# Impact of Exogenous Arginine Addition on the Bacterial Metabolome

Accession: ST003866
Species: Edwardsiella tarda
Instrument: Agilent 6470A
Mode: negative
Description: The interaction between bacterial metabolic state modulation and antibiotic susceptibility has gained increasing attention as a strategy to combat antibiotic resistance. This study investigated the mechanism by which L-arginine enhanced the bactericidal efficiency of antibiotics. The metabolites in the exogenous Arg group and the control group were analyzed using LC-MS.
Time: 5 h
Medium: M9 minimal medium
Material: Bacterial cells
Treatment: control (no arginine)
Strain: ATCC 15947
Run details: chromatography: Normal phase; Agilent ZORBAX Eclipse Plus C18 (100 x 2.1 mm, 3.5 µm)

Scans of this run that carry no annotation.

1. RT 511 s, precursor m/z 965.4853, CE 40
253.2171|100 / 227.2009|79 / 450.2621|45 / 424.2467|43 / 78.9577|18 / 897.5042|18 / 196.0375|9 / 492.2351|7 / 140.0103|7 / 228.2042|5 / 518.2499|5 / 214.0477|4 / 254.2208|4 / 227.1750|3 / 424.3065|3

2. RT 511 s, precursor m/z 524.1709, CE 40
78.9578|100 / 524.1714|77 / 152.9948|70 / 227.2010|47 / 253.2168|43 / 196.8943|30 / 179.8912|22 / 178.8833|19 / 488.1516|17 / 492.2728|17 / 115.9193|16 / 99.9244|15 / 228.2047|15 / 141.9589|14 / 456.2447|13 / 381.2050|10 / 180.8993|10 / 114.9482|9 / 506.1568|9 / 464.1258|7 / 235.9174|7 / 222.9331|6 / 447.1247|6 / 116.9271|5 / 96.9681|5 / 205.9305|4 / 181.9060|4 / 204.9218|3

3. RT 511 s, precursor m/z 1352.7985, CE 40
253.2167|100 / 450.2622|74 / 217.8277|36 / 217.8541|11 / 227.2011|9 / 427.9643|5 / 560.0248|4 / 251.1514|4 / 167.1750|3 / 123.1369|3

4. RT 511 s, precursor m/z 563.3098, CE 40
152.9946|100 / 253.2171|89 / 563.3112|81 / 218.7608|53 / 78.9577|46 / 546.2831|18 / 116.9273|17 / 218.7868|15 / 112.9844|9 / 110.9750|9 / 271.1892|8 / 331.0981|8 / 50.9568|8 / 95.8754|7 / 136.0075|6 / 124.8637|6

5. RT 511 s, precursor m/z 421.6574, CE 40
253.2169|100 / 78.9577|46 / 152.9947|39 / 218.7621|30 / 225.1844|17 / 96.9685|15 / 254.2207|12 / 227.2011|7 / 110.9841|5 / 243.7891|5 / 140.0102|4 / 81.0901|4 / 310.0196|4

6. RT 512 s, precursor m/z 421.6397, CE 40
253.2170|100 / 78.9578|45 / 152.9948|40 / 225.1859|21 / 96.9681|18 / 218.7679|12 / 227.2011|11 / 254.2201|8 / 224.7874|8 / 110.9837|6 / 167.0107|5 / 140.0100|4

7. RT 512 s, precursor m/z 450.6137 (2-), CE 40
253.2173|100 / 254.2203|9

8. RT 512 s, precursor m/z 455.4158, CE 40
227.2014|100 / 152.9948|14 / 78.9578|5 / 228.2051|4 / 227.0322|4

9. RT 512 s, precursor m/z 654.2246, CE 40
253.2171|100 / 450.2621|45 / 518.2499|17 / 112.9846|10 / 78.9578|5 / 152.9945|4 / 254.2203|4 / 253.2480|3 / 196.0371|3

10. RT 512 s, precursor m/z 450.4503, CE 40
253.2173|100 / 254.2203|6 / 78.9578|3

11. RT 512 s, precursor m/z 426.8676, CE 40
229.2072|100 / 227.2011|75 / 228.2045|72 / 78.9578|27 / 196.0376|9 / 198.0419|7 / 80.9620|7 / 140.0106|6 / 230.2100|5 / 197.0407|4

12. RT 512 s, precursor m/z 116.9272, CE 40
116.9277|100 / 99.9245|18 / 100.9247|3
